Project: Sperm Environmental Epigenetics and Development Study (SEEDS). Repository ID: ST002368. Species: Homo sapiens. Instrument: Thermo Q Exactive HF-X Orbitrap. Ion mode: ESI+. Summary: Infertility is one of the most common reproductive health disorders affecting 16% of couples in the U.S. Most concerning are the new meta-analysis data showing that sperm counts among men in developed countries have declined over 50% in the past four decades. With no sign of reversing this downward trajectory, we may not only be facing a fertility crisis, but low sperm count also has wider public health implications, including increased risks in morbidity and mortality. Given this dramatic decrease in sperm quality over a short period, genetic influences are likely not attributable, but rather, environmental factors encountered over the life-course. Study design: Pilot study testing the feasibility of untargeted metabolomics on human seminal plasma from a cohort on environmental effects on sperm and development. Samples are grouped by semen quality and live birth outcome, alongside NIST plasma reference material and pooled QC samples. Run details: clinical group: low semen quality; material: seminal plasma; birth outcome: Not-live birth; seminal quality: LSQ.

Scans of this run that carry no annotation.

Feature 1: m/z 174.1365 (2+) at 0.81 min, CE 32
55.0181,2 | 57.0339,2 | 58.0653,1 | 60.0560,2 | 70.0653,13 | 71.0494,3 | 73.0286,2 | 83.0128,41 |
84.0809,2 | 85.0282,1 | 98.0962,2 | 101.0234,100 | 111.0080,5 | 112.1123,3 | 114.0552,16 | 129.0184,20 |
129.1389,1 | 132.9586,1 | 139.0027,6 | 156.1024,2 | 157.0131,13 | 160.0140,2

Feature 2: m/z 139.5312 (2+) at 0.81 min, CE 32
55.0182,8 | 56.9650,6 | 68.9973,100 | 69.0338,16 | 69.0697,7 | 70.0369,13 | 82.0653,11 | 83.0491,12 |
83.0689,5 | 84.0444,9 | 84.0808,17 | 89.0069,6 | 93.0701,9 | 94.0650,32 | 95.0488,12 | 95.0609,5 |
95.0857,12 | 96.0449,28 | 97.0483,54 | 97.0636,7 | 98.0600,11 | 111.0080,89 | 112.0111,9 | 112.0391,7 |
112.0758,64 | 121.0289,14 | 121.1011,9 | 122.0602,77

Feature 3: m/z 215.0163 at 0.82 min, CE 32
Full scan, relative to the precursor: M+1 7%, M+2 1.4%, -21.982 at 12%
197.0047,2 | 215.0163,100

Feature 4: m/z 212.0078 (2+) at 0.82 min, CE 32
57.0338,8 | 85.0285,45 | 99.0097,8 | 101.0235,9 | 108.0146,9 | 113.0075,9 | 121.0049,45 | 122.0126,100 |
122.5141,8 | 130.0104,24 | 131.0181,49 | 135.0021,10 | 138.9706,6 | 140.9861,50 | 142.9995,15 | 144.0076,59 |
153.0138,6 | 156.9989,29 | 158.0050,65 | 158.5076,6 | 158.9966,19 | 166.0026,48 | 167.0103,37 | 179.9999,25 |
189.0051,10 | 193.9966,9 | 203.0023,10 | 230.9815,7

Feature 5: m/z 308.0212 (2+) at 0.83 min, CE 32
85.0286,7 | 101.0236,9 | 113.0071,3 | 121.0046,11 | 122.0128,28 | 122.5148,2 | 129.0183,6 | 130.0106,4 |
131.0178,8 | 135.0027,2 | 140.9863,10 | 143.0002,3 | 144.0077,15 | 157.0153,3 | 158.0050,22 | 166.0024,13 |
167.0104,23 | 175.0237,5 | 180.0004,18 | 189.0052,24 | 189.5075,3 | 193.9974,15 | 203.0026,45 | 203.5041,6 |
212.0079,100 | 212.5085,12 | 230.9823,4 | 404.9986,2

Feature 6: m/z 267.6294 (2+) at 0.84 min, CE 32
56.0497,2 | 70.0655,2 | 74.0601,10 | 84.0445,17 | 95.0600,2 | 102.0545,2 | 110.0715,66 | 111.0747,4 |
112.0868,1 | 116.0714,2 | 156.0472,2 | 156.0770,51 | 157.0794,4 | 158.0928,1 | 166.0614,8 | 175.1201,5 |
176.0820,27 | 177.0852,3 | 185.0918,1 | 203.1017,3 | 204.0769,8 | 221.1034,69 | 222.1068,7 | 231.0923,4 |
249.0985,100 | 250.1014,14 | 304.1627,8 | 433.2039,6

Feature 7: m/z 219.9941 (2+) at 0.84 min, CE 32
85.0285,61 | 101.0237,35 | 113.0796,12 | 114.9942,11 | 118.0504,15 | 126.0552,12 | 127.9829,41 | 128.9644,22 |
128.9913,64 | 130.0501,22 | 132.0661,37 | 132.9583,44 | 142.0499,38 | 150.9877,100 | 151.9939,35 | 154.0509,12 |
156.0666,17 | 156.9590,18 | 164.9838,59 | 172.9538,35 | 173.9887,90 | 174.0764,32 | 174.9683,23 | 187.9876,14 |
201.9569,38 | 202.0709,41 | 246.9537,12 | 264.9664,12

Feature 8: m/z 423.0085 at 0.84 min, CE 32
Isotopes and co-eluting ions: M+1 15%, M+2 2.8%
124.9906,15 | 140.9859,39 | 143.0011,8 | 156.9811,100 | 158.9961,24 | 168.9810,18 | 174.9916,96 | 186.9914,27 |
193.0015,17 | 205.0018,11 | 212.9710,14 | 230.9815,61 | 248.9939,59 | 259.0138,12 | 267.0031,13 | 271.0132,7 |
275.0077,12 | 286.1485,15 | 287.0072,24 | 315.0028,9 | 330.9956,27 | 333.0130,7 | 343.0005,15 | 349.0118,22 |
361.0082,11 | 386.9861,21 | 404.9981,82 | 423.0081,43

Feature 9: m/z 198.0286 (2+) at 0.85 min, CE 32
57.0335,24 | 60.0812,24 | 75.0440,25 | 85.0285,91 | 85.0885,49 | 93.6016,43 | 95.0605,100 | 108.0140,26 |
111.0435,28 | 112.1122,32 | 122.0124,30 | 123.0203,27 | 124.0756,63 | 129.1386,31 | 140.9863,67 | 143.0184,27 |
144.0274,48 | 152.0705,28 | 153.0315,24 | 154.1339,85 | 158.0056,25 | 158.9955,76 | 170.9139,32 | 174.9910,36 |
180.0163,24 | 188.9241,29 | 230.9816,41 | 248.9926,81

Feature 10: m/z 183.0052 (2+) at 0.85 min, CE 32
58.0654,34 | 61.0285,21 | 69.0335,87 | 72.0806,21 | 83.0489,31 | 84.0808,58 | 85.0286,35 | 89.0073,26 |
97.0282,23 | 98.0965,60 | 103.1229,25 | 111.0439,24 | 112.1121,100 | 115.0040,31 | 124.0096,42 | 124.9995,53 |
125.0195,25 | 126.6071,32 | 129.0545,29 | 129.1389,56 | 130.9819,49 | 134.0042,36 | 147.6123,22 | 150.9979,44 |
156.6186,20 | 158.0814,23 | 165.0143,50 | 176.0925,25

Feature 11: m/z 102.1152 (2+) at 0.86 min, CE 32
56.0498,40 | 57.0339,7 | 57.0577,20 | 58.0655,37 | 60.0447,56 | 70.0654,3 | 71.0731,100 | 71.5748,7 |
71.9521,3 | 72.0809,52 | 73.0840,2 | 74.0603,4 | 83.3474,3 | 84.0162,6 | 84.0444,15 | 84.0808,20 |
84.9598,49 | 85.0286,23 | 85.0648,5 | 85.0887,42 | 85.5901,4 | 87.0678,15 | 112.1122,37 | 113.1147,2 |
129.1390,6 | 140.2691,3 | 147.1685,2 | 165.1729,2

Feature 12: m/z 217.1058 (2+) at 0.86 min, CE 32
70.0652,12 | 72.0809,60 | 84.0445,100 | 84.0808,23 | 85.0286,11 | 102.0549,9 | 112.0872,11 | 116.0707,8 |
129.1027,19 | 129.5822,13 | 130.0501,41 | 130.0838,12 | 144.0716,11 | 147.1133,10 | 162.5869,35 | 168.0650,9 |
170.9150,14 | 175.1193,57 | 176.5844,8 | 185.5902,21 | 199.5871,15 | 204.1357,13 | 208.5931,16 | 217.1089,9 |
286.1493,13 | 287.1400,9 | 304.1615,25 | 315.1653,16

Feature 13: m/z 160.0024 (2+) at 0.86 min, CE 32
55.0546,13 | 60.0811,44 | 83.0492,10 | 96.0444,5 | 101.0598,100 | 114.0549,3 | 142.0490,2

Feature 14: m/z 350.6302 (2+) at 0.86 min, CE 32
75.0445,16 | 84.0448,28 | 84.0812,12 | 88.0395,14 | 96.0451,7 | 101.0715,10 | 110.0716,100 | 126.0550,25 |
129.1032,10 | 130.0498,10 | 138.0550,69 | 141.0663,11 | 144.0660,13 | 147.0772,11 | 164.0830,7 | 168.0655,28 |
186.0778,23 | 187.0719,8 | 204.0873,49 | 244.0943,7 | 253.0930,45 | 350.6302,22 | 368.1201,26 | 399.1609,11 |
483.1442,20 | 514.1901,12 | 611.2013,8 | 629.2142,45

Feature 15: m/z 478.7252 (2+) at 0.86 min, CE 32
84.0444,43 | 84.0808,45 | 102.0550,27 | 110.0714,59 | 129.0669,37 | 129.1022,78 | 147.0763,8 | 212.1021,9 |
218.1500,16 | 221.1027,13 | 225.0976,8 | 240.0914,19 | 240.1397,6 | 241.0840,7 | 249.0989,10 | 258.1538,11 |
267.1062,8 | 433.2390,7 | 434.2026,12 | 461.2051,20 | 469.7203,100 | 470.2215,42 | 478.7257,90 | 506.1956,8 |
570.2953,6 | 593.2346,10 | 699.3443,6 | 721.2927,8

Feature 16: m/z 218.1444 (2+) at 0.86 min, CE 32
58.0652,10 | 72.0806,15 | 84.0445,48 | 84.0809,36 | 85.0286,23 | 85.0475,9 | 89.0706,10 | 98.0968,23 |
102.0552,11 | 103.0388,11 | 103.1228,16 | 112.1126,19 | 116.0704,9 | 126.0553,11 | 129.1388,13 | 130.0502,71 |
130.0848,9 | 135.1201,8 | 147.0766,100 | 163.0891,12 | 172.0601,10 | 172.0962,9 | 175.1200,16 | 184.0608,20 |
186.0912,9 | 200.0914,16 | 201.0876,26 | 305.1643,9

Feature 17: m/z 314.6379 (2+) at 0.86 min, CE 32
70.0289,19 | 74.0603,15 | 84.0444,64 | 84.0810,16 | 88.0394,100 | 110.0714,90 | 120.0657,24 | 129.0656,12 |
129.1021,17 | 133.0611,52 | 221.1039,26 | 227.0659,11 | 239.1139,15 | 240.0952,16 | 244.0928,13 | 248.1167,15 |
249.0979,29 | 257.1280,13 | 267.1113,12 | 267.6007,31 | 276.1142,36 | 276.6118,15 | 282.7973,11 | 297.1187,16 |
306.1251,17 | 350.1469,18 | 367.1739,13 | 368.1592,18

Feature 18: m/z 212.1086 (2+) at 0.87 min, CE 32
84.0447,10 | 85.0285,45 | 101.0233,9 | 108.0152,14 | 110.0716,34 | 121.0048,39 | 122.0125,100 | 122.5141,8 |
124.0872,47 | 130.0098,24 | 131.0179,69 | 140.9862,49 | 142.9997,18 | 144.0074,57 | 153.0126,10 | 156.0766,19 |
156.9991,29 | 158.0050,66 | 158.9964,22 | 166.0026,46 | 166.0974,33 | 167.0100,40 | 170.0923,28 | 179.9999,26 |
189.0052,12 | 189.1064,10 | 193.9977,10 | 203.0025,10

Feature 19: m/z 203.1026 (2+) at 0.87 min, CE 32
58.0656,3 | 60.0447,7 | 70.0651,4 | 72.0805,2 | 84.0443,9 | 84.0809,11 | 85.0285,3 | 100.0398,1 |
104.9644,1 | 112.1122,56 | 116.0706,47 | 122.0128,1 | 126.0555,7 | 129.1038,2 | 129.1388,100 | 130.0503,4 |
130.0852,2 | 138.0545,5 | 140.0707,1 | 140.9866,3 | 144.0662,2 | 147.1130,1 | 157.0967,2 | 163.0745,2 |
168.0659,2 | 171.5867,5 | 185.0932,4 | 203.1027,16

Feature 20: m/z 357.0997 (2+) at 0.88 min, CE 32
60.0445,13 | 84.0445,18 | 98.9755,14 | 103.0385,10 | 110.0732,12 | 126.0550,41 | 138.0554,28 | 140.0012,10 |
152.0710,16 | 158.9970,23 | 168.0671,14 | 170.9969,35 | 185.0122,14 | 200.0247,13 | 201.0072,17 | 202.5469,23 |
204.0866,33 | 211.5526,40 | 214.0730,12 | 219.0147,15 | 232.0805,14 | 261.0284,100 | 274.0916,31 | 279.0377,64 |
292.1028,85 | 348.0931,42 | 357.0991,98 | 362.0756,76

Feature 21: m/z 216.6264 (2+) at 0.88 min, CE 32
55.0547,10 | 70.0653,15 | 72.0809,100 | 84.0445,64 | 84.0807,30 | 102.0544,9 | 116.0707,7 | 121.0680,7 |
129.1027,28 | 129.5821,12 | 130.0507,27 | 130.0857,22 | 142.0500,10 | 147.1137,16 | 154.0857,10 | 162.5873,15 |
170.0453,8 | 170.9140,21 | 171.0778,7 | 173.9858,7 | 175.1190,31 | 185.5900,15 | 198.9081,10 | 204.1340,20 |
286.1520,9 | 304.1633,17 | 315.1656,32 | 316.1688,8

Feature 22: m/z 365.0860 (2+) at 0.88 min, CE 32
60.0445,9 | 84.0441,10 | 121.0286,21 | 126.0552,19 | 138.0554,28 | 151.0384,8 | 167.0332,23 | 168.0664,10 |
173.9844,10 | 174.9662,13 | 179.0345,10 | 197.0439,16 | 198.9689,35 | 204.0858,17 | 210.9699,12 | 215.9956,20 |
216.9787,11 | 218.0854,9 | 232.0812,8 | 235.0920,10 | 236.0968,13 | 239.9959,10 | 274.0927,62 | 277.0012,100 |
292.1028,39 | 318.0277,12 | 346.0199,8 | 378.0486,31

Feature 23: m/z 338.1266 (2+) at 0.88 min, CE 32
70.0651,10 | 84.0445,5 | 110.0713,4 | 116.0707,20 | 121.0286,18 | 122.0273,14 | 124.0759,7 | 125.0713,6 |
126.0550,12 | 138.0550,57 | 144.0662,5 | 151.0397,4 | 167.0341,13 | 168.0657,25 | 170.0814,17 | 171.0771,16 |
179.0335,6 | 186.0758,12 | 195.0253,11 | 197.0448,10 | 200.0371,13 | 204.0868,31 | 217.0642,100 | 222.0978,9 |
241.0311,8 | 274.0923,14 | 320.0726,4 | 366.1374,6

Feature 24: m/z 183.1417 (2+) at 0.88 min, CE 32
58.0656,34 | 61.0285,22 | 69.0336,94 | 83.0493,23 | 84.0808,66 | 85.0284,49 | 89.0072,45 | 97.0279,28 |
98.0967,64 | 99.0442,25 | 103.1231,27 | 111.0023,24 | 111.0443,27 | 112.1124,100 | 115.0050,50 | 124.0102,50 |
125.0002,86 | 126.6077,37 | 129.0546,32 | 129.1390,59 | 130.9819,75 | 134.0045,56 | 136.9999,33 | 138.0078,24 |
150.9982,39 | 160.0031,22 | 165.0124,31 | 176.0919,22

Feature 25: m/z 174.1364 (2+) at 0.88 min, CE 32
55.0182,2 | 57.0338,2 | 58.0656,1 | 60.0558,2 | 70.0652,15 | 71.0494,2 | 71.0686,5 | 73.0286,2 |
83.0128,42 | 84.0807,2 | 85.0281,1 | 98.0964,2 | 101.0234,100 | 111.0077,4 | 112.1122,3 | 114.0551,26 |
116.0706,23 | 117.0741,47 | 128.0710,4 | 128.0904,4 | 128.9643,1 | 129.0183,20 | 129.1383,2 | 139.0027,6 |
156.9825,2 | 157.0128,12 | 160.0132,2 | 193.0011,1

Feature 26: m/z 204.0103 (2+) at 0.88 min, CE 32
60.0446,3 | 61.0282,1 | 81.0337,1 | 84.0446,30 | 84.0808,4 | 96.0444,7 | 97.0279,3 | 98.0597,7 |
109.0282,2 | 112.1122,18 | 113.1153,3 | 116.0707,3 | 117.0733,3 | 124.0388,2 | 126.0551,97 | 127.0389,3 |
129.1389,24 | 130.0496,2 | 130.1426,5 | 138.0551,100 | 138.0929,2 | 140.9834,2 | 144.0657,38 | 158.0051,2 |
159.0145,1 | 162.0768,2 | 168.0656,19 | 186.0759,14

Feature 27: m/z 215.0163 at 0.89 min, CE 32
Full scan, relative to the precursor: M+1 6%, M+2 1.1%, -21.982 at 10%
65.2029,3 | 79.5421,3 | 84.0805,4 | 197.0081,3 | 215.0164,100

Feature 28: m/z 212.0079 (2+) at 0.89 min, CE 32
85.0286,47 | 101.0240,9 | 108.0154,14 | 121.0049,52 | 122.0126,100 | 124.0872,71 | 125.0002,9 | 130.0102,23 |
131.0179,67 | 135.0022,15 | 140.9857,48 | 143.0005,17 | 144.0077,64 | 153.0140,11 | 156.9993,25 | 158.0051,91 |
158.9958,18 | 166.0027,51 | 166.0977,47 | 167.0101,33 | 170.0926,41 | 179.9988,28 | 189.0054,13 | 193.9971,8 |
194.0929,10 | 195.0774,11 | 203.0040,9 | 230.9824,10

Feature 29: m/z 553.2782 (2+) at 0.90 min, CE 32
84.0444,6 | 84.0808,15 | 101.0713,4 | 102.0548,5 | 129.1023,41 | 130.0500,9 | 140.0703,6 | 147.0765,12 |
168.0651,5 | 170.0440,2 | 185.0923,4 | 186.1239,8 | 200.1021,3 | 203.1027,19 | 217.0814,4 | 231.0977,14 |
234.1087,11 | 240.1352,10 | 360.1385,3 | 373.7086,2 | 419.2260,6 | 438.2317,6 | 544.2722,3 | 544.7690,4 |
553.2787,100 | 559.2722,3 | 618.3218,5 | 746.4238,3

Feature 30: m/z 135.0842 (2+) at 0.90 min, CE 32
55.9346,3 | 63.7237,2 | 69.0700,8 | 78.9856,5 | 83.0606,3 | 84.9595,9 | 86.0965,47 | 87.1003,14 |
89.9396,2 | 90.5780,2 | 91.9408,2 | 93.0700,4 | 95.0601,4 | 96.9952,12 | 104.9474,4 | 106.9636,3 |
107.0491,7 | 107.0856,8 | 110.0715,100 | 111.0739,5 | 112.5911,2 | 126.6069,3 | 156.0772,46 | 157.0829,4

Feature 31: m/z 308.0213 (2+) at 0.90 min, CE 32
74.0603,10 | 84.0445,19 | 84.0811,29 | 85.0287,16 | 88.0398,11 | 101.0240,9 | 102.0555,9 | 110.0714,27 |
112.1125,14 | 122.0128,27 | 129.1019,14 | 129.1380,13 | 140.9861,9 | 144.0076,19 | 158.0050,30 | 166.0033,14 |
167.0102,31 | 180.0001,22 | 189.0063,28 | 193.9954,13 | 203.0041,46 | 212.0076,100 | 212.5111,10 | 253.0920,15 |
267.6020,10 | 281.5956,12 | 285.6398,10 | 290.6032,16

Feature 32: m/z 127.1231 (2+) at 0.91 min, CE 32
55.0545,5 | 58.0654,9 | 68.0492,1 | 69.0337,2 | 69.0575,1 | 70.0651,2 | 71.0732,3 | 72.0810,10 |
80.0499,4 | 81.0345,4 | 82.0293,5 | 82.0652,100 | 83.0682,1 | 84.0442,1 | 84.0808,27 | 86.0597,1 |
89.0728,6 | 90.0808,3 | 98.0966,13 | 99.0436,1 | 100.0389,2 | 100.0759,2 | 108.0813,4 | 109.0283,8 |
110.0598,1 | 112.1121,12 | 118.6097,3 | 127.1235,2

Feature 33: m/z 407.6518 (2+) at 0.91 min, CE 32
70.0288,4 | 84.0444,11 | 87.0550,7 | 88.0394,32 | 99.0548,9 | 110.0715,48 | 114.0545,5 | 130.0501,6 |
141.0660,19 | 147.0774,7 | 159.0764,100 | 160.0783,5 | 187.0713,30 | 225.0992,4 | 236.0670,4 | 253.0932,20 |
262.1022,6 | 322.1146,4 | 349.1232,5 | 350.1214,7 | 367.1372,5 | 368.1224,6 | 399.1599,12 | 482.1576,7 |
514.1830,7 | 611.2012,4 | 628.2346,20 | 629.2256,4

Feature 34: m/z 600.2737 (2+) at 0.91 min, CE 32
84.0808,4 | 87.0553,6 | 88.0394,3 | 110.0715,25 | 115.0868,3 | 129.1022,4 | 141.0662,3 | 159.0765,16 |
175.1190,3 | 187.0714,6 | 253.0932,6 | 328.6584,3 | 392.7068,10 | 393.2156,3 | 404.2300,5 | 507.2417,3 |
519.2532,4 | 532.3214,6 | 536.2256,8 | 536.7261,3 | 542.7598,6 | 543.2610,3 | 591.2717,8 | 591.7626,9 |
592.2567,3 | 600.2751,100 | 647.3472,6 | 784.4075,4

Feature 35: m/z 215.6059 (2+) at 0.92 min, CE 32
70.0652,42 | 84.0803,100 | 100.0399,35 | 110.9744,28 | 112.1132,29 | 127.1233,42 | 141.1400,40 | 150.0210,34 |
153.0540,28 | 165.2965,35 | 169.0689,48 | 180.1019,81 | 186.0839,32 | 188.5977,35 | 201.7457,32 | 245.7370,27

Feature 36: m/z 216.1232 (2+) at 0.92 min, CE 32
54.0273,1 | 70.0654,3 | 72.0808,3 | 84.0809,2 | 96.0447,1 | 100.0395,1 | 112.0883,2 | 116.0711,1 |
126.9831,2 | 130.0867,2 | 138.0918,2 | 141.0672,1 | 142.0504,1 | 150.0182,2 | 153.5633,1 | 156.1026,1 |
170.0447,1 | 170.9154,1 | 173.9844,2 | 175.1187,2 | 180.1023,7 | 186.0850,2 | 188.9269,1 | 197.0568,1 |
198.1172,2 | 216.1239,100 | 255.1088,1 | 370.1379,1

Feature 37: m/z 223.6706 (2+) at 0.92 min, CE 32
56.2572,3 | 56.2634,3 | 73.0467,3 | 82.0651,4 | 84.0804,6 | 110.0961,3 | 127.0581,2 | 139.0540,2 |
179.1539,9 | 191.0024,3 | 192.0100,2 | 206.1014,5 | 207.0324,100 | 208.0328,19 | 209.0121,30 | 209.0533,3 |
210.0143,5 | 226.0435,90 | 227.0219,31 | 228.0221,6

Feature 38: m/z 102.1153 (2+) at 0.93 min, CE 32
56.0498,40 | 56.9654,3 | 57.0337,6 | 57.0576,15 | 57.0704,2 | 58.0654,36 | 60.0446,100 | 60.0812,2 |
70.0652,4 | 71.0730,85 | 71.5745,6 | 71.9520,8 | 72.0808,42 | 74.0598,5 | 84.0443,14 | 84.0809,18 |
84.9598,77 | 85.0285,44 | 85.0654,3 | 85.0887,36 | 85.5903,4 | 87.0679,28 | 90.9885,2 | 108.5346,2 |
112.1121,34 | 113.1144,2 | 129.1385,6 | 156.6706,2

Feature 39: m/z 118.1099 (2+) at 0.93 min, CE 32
55.0546,7 | 72.0809,100

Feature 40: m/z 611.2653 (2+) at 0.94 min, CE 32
110.0714,3 | 129.1027,2 | 159.0760,2 | 175.1192,2 | 251.1127,2 | 253.0931,1 | 323.0947,3 | 366.1388,4 |
404.2263,3 | 438.1235,8 | 489.7029,6 | 490.2098,2 | 532.3239,2 | 538.2114,4 | 538.7130,3 | 545.2407,2 |
547.2173,25 | 547.7191,10 | 553.7520,6 | 554.2535,3 | 575.1857,1 | 602.2628,6 | 602.7563,7 | 603.2399,2 |
611.2653,100 | 656.3159,2 | 690.2076,4 | 784.4101,3

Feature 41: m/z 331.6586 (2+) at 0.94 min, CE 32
56.0498,16 | 70.0649,22 | 74.0601,100 | 84.0444,69 | 84.0807,17 | 101.0708,17 | 102.0550,22 | 112.1121,22 |
129.1386,20 | 130.0497,17 | 140.0709,24 | 147.0766,21 | 168.0664,19 | 185.0912,13 | 203.1027,75 | 211.1057,13 |
213.0872,12 | 231.0984,24 | 239.0090,13 | 286.1551,20 | 303.0443,13 | 303.1766,17 | 304.1651,20 | 331.6572,19 |
415.1973,13 | 432.2197,99 | 433.2126,23 | 561.2650,40

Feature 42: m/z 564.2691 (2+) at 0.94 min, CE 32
84.0443,5 | 84.0809,3 | 102.0549,4 | 129.1016,10 | 130.0495,5 | 140.0709,6 | 147.0776,3 | 168.0672,4 |
185.0912,2 | 203.1019,13 | 231.0982,7 | 240.1352,5 | 256.0906,3 | 407.2055,2 | 424.2237,2 | 440.2172,3 |
449.2215,4 | 449.7246,3 | 555.2629,3 | 555.7526,5 | 564.2694,100 | 640.3079,7 | 664.3447,2 | 751.3671,2 |
768.3879,3 | 769.3876,3 | 880.4103,3 | 897.4503,5

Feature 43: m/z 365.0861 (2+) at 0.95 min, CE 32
84.0809,59 | 112.1126,68 | 121.0298,10 | 127.1232,22 | 129.1388,100 | 129.1594,6 | 138.0554,14 | 153.1401,11 |
167.0343,6 | 168.0657,7 | 197.0465,6 | 198.9668,16 | 201.1246,6 | 203.2258,6 | 204.0886,7 | 215.9955,6 |
227.2235,34 | 239.2222,23 | 244.9977,6 | 274.0918,24 | 276.9998,47 | 291.1931,16 | 292.1030,17 | 293.2325,7 |
311.2449,6 | 329.2553,34 | 347.2649,19 | 378.0527,12

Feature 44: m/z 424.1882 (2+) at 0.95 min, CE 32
84.0444,15 | 84.0809,30 | 102.0547,9 | 110.0716,57 | 129.1025,29 | 130.0498,4 | 148.0610,8 | 167.0933,9 |
178.0597,5 | 195.0874,18 | 230.6240,6 | 252.0952,4 | 276.1547,9 | 295.1412,3 | 304.1513,10 | 314.1331,5 |
323.1820,5 | 350.1476,7 | 350.6615,24 | 351.1601,11 | 359.6671,7 | 378.1409,13 | 415.1819,12 | 415.6820,6 |
424.1888,100 | 435.1631,8 | 470.2356,4 | 544.2247,6

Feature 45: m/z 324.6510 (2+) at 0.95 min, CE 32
70.0653,27 | 74.0603,24 | 84.0446,54 | 87.0555,97 | 88.0393,35 | 110.0717,29 | 112.0874,21 | 116.0709,28 |
129.0655,22 | 143.0816,24 | 158.0933,27 | 171.0766,24 | 175.1193,83 | 188.1028,31 | 213.0877,24 | 216.0990,20 |
272.6222,41 | 285.6111,30 | 286.1591,23 | 293.1354,70 | 304.1620,100 | 307.6252,26 | 315.6468,46 | 316.1404,59 |
415.1907,27 | 433.2025,63 | 534.2540,22 | 544.2327,26

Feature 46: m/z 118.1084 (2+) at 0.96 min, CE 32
55.0546,9 | 72.0809,100 | 73.0843,2

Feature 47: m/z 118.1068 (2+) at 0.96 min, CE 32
55.0546,8 | 72.0809,100 | 73.0845,2

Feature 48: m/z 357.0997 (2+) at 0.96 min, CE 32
72.0806,14 | 84.0811,25 | 88.0382,10 | 90.5480,10 | 110.0715,50 | 114.0666,96 | 121.1271,10 | 126.0547,38 |
129.1002,10 | 129.1395,11 | 138.0540,20 | 152.0719,13 | 156.0764,12 | 158.9962,24 | 168.0665,13 | 170.9965,35 |
201.0065,14 | 204.0873,28 | 211.5520,38 | 261.0284,74 | 274.0908,26 | 279.0379,60 | 292.1029,86 | 344.4911,13 |
348.0956,20 | 357.1029,100 | 362.0770,57 | 443.9737,11

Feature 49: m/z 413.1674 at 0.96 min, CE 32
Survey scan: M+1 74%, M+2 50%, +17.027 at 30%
72.0808,47 | 84.0811,34 | 110.0709,70 | 129.1020,52 | 203.1097,33 | 274.0765,100

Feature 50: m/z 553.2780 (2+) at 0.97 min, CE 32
84.0442,6 | 84.0809,14 | 101.0711,3 | 102.0551,4 | 110.0717,3 | 129.1023,37 | 130.0503,8 | 140.0701,6 |
147.0767,11 | 156.0772,2 | 168.0641,4 | 185.0929,3 | 186.1239,7 | 203.1026,16 | 217.0844,3 | 231.0972,13 |
234.1084,10 | 240.1360,11 | 360.1405,3 | 373.7108,3 | 419.2278,7 | 438.2328,5 | 544.2744,3 | 544.7676,4 |
553.2777,100 | 618.3243,6 | 746.4214,3 | 875.4568,3

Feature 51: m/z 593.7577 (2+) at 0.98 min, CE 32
110.0716,31 | 129.1017,6 | 159.0770,14 | 170.6327,5 | 211.6164,6 | 321.6504,6 | 385.7031,9 | 390.2201,5 |
443.2128,13 | 500.7270,12 | 505.2291,6 | 518.3101,9 | 536.2329,8 | 584.7529,10 | 593.7575,100 | 633.3326,7
